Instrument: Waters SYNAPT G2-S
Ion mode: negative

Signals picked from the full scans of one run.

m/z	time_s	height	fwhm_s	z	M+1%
188.093	150	6.7e4	7	1	8
268.050	151	5.9e4	7	1	9
208.976	160	4.0e4	6	1	5
215.104	165	1.8e5	16	1	8
246.992	165	4.7e4	6	1	10
203.002	168	2.7e5	6	1	7
204.981	168	1.4e5	6	1	6
183.030	173	2.2e5	11	1	7
139.040	173	6.7e4	12	1	8
343.068	175	6.9e4	7	1	15
248.006	180	6.2e4	6	1	10
283.069	183	3.4e5	9	1	9
381.037	183	1.3e5	9	1	11
403.019	183	7.2e4	9	1	12
151.026	183	3.2e4	9	1	6
246.992	184	1.7e5	7	1	8
167.035	184	6.7e4	7	1	9
325.108	187	4.6e4	6	1	13
227.997	189	3.9e4	6	1	8
232.976	195	4.6e5	12	1	6
153.019	195	1.1e5	14	1	7
291.018	198	7.8e4	6	1	10
188.002	198	6.8e4	5	1	7
206.996	202	4.6e4	6	1	8
216.981	203	8.0e4	13	1	7
289.002	203	6.6e4	8	1	11
287.980	205	4.1e4	20	-	-
168.030	206	3.8e5	12	1	6
263.023	206	1.5e5	7	1	9
359.050	206	8.8e4	13	1	15
201.010	207	3.6e4	7	-	-
335.092	208	1.2e5	9	1	13
283.069	211	5.2e5	8	1	9
403.019	211	3.5e4	8	1	13
261.007	214	4.7e4	8	1	11
188.986	218	2.9e5	9	1	6
263.023	221	2.0e5	8	1	8
206.996	227	6.5e4	7	1	7
279.995	231	1.1e5	6	1	9
233.012	237	3.2e5	6	1	8
263.077	237	1.3e5	8	1	9
324.093	237	1.0e5	8	1	12
296.100	239	4.5e4	7	1	15
247.028	242	2.0e5	5	1	8
231.992	242	8.3e4	6	1	6
231.033	243	4.3e4	6	1	17
208.064	245	7.1e4	6	1	9
233.012	246	1.0e6	6	1	7
153.055	246	5.4e4	6	1	9
428.994	247	7.7e4	5	1	14
172.991	252	2.1e6	29	1	6
292.941	253	3.2e4	33	1	8
368.972	254	2.5e5	27	1	12
261.007	254	3.9e4	10	1	10
229.119	258	5.7e4	9	1	11
233.012	260	2.4e5	11	1	7
428.994	261	4.6e4	12	1	15
442.973	280	9.2e4	10	1	14
259.130	288	7.0e4	8	1	11
383.082	289	2.9e5	5	1	16
275.023	291	9.0e4	4	1	11
373.036	291	3.9e4	5	1	14
246.992	292	1.0e6	17	1	7
167.034	292	2.8e5	16	1	7
516.975	292	1.6e5	16	1	15
152.011	292	7.1e4	16	-	-
487.001	294	5.0e4	5	1	18
547.022	294	4.7e4	4	1	18
277.039	295	7.6e5	6	1	9
517.048	295	4.2e4	5	1	21
217.018	296	1.0e6	6	1	8
284.027	296	8.6e4	5	1	10
137.060	296	3.7e4	6	1	10
261.008	298	1.1e5	5	1	9
259.028	298	5.8e4	4	-	-
380.063	299	3.5e5	7	1	15
459.198	299	3.3e4	10	1	21
218.104	300	7.1e5	9	1	8
146.082	300	4.2e4	9	1	8
612.069	300	3.7e4	6	1	26
230.997	301	3.9e6	9	1	8
151.040	301	2.5e5	8	1	7
484.985	302	3.2e5	7	1	17
350.947	302	3.4e4	9	1	10
738.973	302	3.2e4	7	1	28
287.125	307	1.5e5	7	1	12
465.990	307	1.2e5	7	1	19
233.012	309	5.2e4	11	-	-
331.953	313	3.7e4	59	1	11
462.970	317	3.9e4	36	1	19
212.003	321	4.0e6	37	1	8
681.990	321	1.0e5	33	1	25
261.008	321	5.5e4	12	1	10
448.994	322	5.5e4	35	-	-
373.116	329	2.5e5	5	1	15
608.109	329	4.2e4	5	1	25
446.996	337	6.4e5	35	1	16
916.984	337	3.8e4	32	-	-
212.063	339	1.4e5	34	-	-
277.039	341	3.4e4	7	1	13
